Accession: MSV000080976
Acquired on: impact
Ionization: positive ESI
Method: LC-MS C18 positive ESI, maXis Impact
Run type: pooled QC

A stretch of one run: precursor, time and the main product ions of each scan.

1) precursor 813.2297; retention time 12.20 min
strong (>30%): 813.2274
medium (5-30%): 764.8623 764.5259 764.1945 482.3163 467.3109 424.2736
weak (<5%): 795.5414 767.5191 765.2059 738.5134 679.4652 651.4341 627.4171 621.4236 598.4020 569.3823 554.8743 540.3627 525.3539 511.3373 496.3364 477.3058 460.3050 453.8019 453.2971 438.7934 438.2901 419.2622 409.2711 389.2528 380.2469 175.1376 157.1257 117.0961 99.0852

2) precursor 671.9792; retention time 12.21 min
strong (>30%): 670.4504 669.9280 669.4282 653.4126 621.4202 612.9127 599.3898 584.3821 583.3946 570.3724 569.3763 555.3669 554.3768 540.3599 525.3532 519.3336 518.3486 505.3373 496.3320 489.3226 483.3071 467.8092 467.3088 438.7892 438.2859 429.2922 409.2663 402.2619 389.2560 380.2519 373.2445 363.1987 133.0903 117.0964
medium (5-30%): 313.1991

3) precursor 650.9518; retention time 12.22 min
strong (>30%): 649.1906 648.9366 648.6907 648.4399
medium (5-30%): 649.4385 648.1932 648.0900 647.9435 647.7579 647.4328 637.6831 613.4083 584.4139 563.3807 555.8644 547.3711 526.3538 525.8452 525.3555 497.3220 496.3278 482.3209 467.3115 461.3014 447.3042 438.2923 429.2910 389.2505 380.2537 226.9553 197.1187 117.0953

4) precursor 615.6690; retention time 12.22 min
strong (>30%): 615.6683
medium (5-30%): 613.3385 612.4128 482.3162 467.3147 158.9675
weak (<5%): 612.8937 569.3831 554.3820 540.3605 496.8454 496.3323 460.3017 453.7902 453.3016 371.2379 362.8325 344.8224 226.9535 176.0709 166.1318 117.0947 90.9837

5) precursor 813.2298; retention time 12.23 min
strong (>30%): 813.2300
medium (5-30%): 764.5278 764.1938 438.2884 395.2548 117.0956
weak (<5%): 795.5485 764.8686 737.5076 709.4749 679.4555 627.4224 554.3804 540.3608 525.3547 518.3438 511.8367 511.3343 496.3313 482.8200 482.3158 467.8143 467.3122 453.7948 453.2973 447.2968 431.2846 424.2742 409.2709 395.7581 389.2548 380.2453 366.2343 233.1799 175.1357 157.1259

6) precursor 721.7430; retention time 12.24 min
strong (>30%): 721.7379
medium (5-30%): 719.4985 718.7403 718.4901 718.2254 685.4662 685.2155 684.9606 525.3484 439.2829 424.2775 417.2688 409.2660 175.1394
weak (<5%): 718.9776 717.9926 664.4470 641.4304 635.4270 606.9073 555.3628 511.3376 504.3358 496.8350 475.3092 467.3106 447.2877 431.2753 402.2648 352.2249 313.2028 233.1780 117.0961 90.9834

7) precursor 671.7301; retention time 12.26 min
strong (>30%): 669.9322 669.4335 652.1917 577.3702 570.3701 554.3776 525.3547 496.3334 489.3158 467.3099 460.3033 454.2828 438.2896 409.2701 402.2657 380.2488 197.1190 175.1357 117.0964
medium (5-30%): 653.4019 628.4103 621.4097 598.3943 577.8723 562.3657 541.8475 525.8556 519.3345 453.2954 447.2949 446.2950 388.2442 115.0805

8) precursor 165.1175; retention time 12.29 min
strong (>30%): 124.0917 107.0653
medium (5-30%): 148.0917 106.0692 83.0654 66.0388
weak (<5%): 163.1050 125.0947 123.0885

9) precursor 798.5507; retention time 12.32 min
strong (>30%): 798.5527
medium (5-30%): 796.5483 795.5427 779.8751 779.5473 779.2071 778.8732 460.2984 409.2726 320.8650 117.0953
weak (<5%): 780.2700 738.5038 607.4055 583.3825 576.3856 554.3762 547.3647 538.5106 525.8513 525.3508 518.3475 467.3103 460.8004 456.8439 447.2995 438.2980 433.2824 409.7761 389.2523 388.8605 380.2543 375.2392 226.9539 175.1382 157.1255
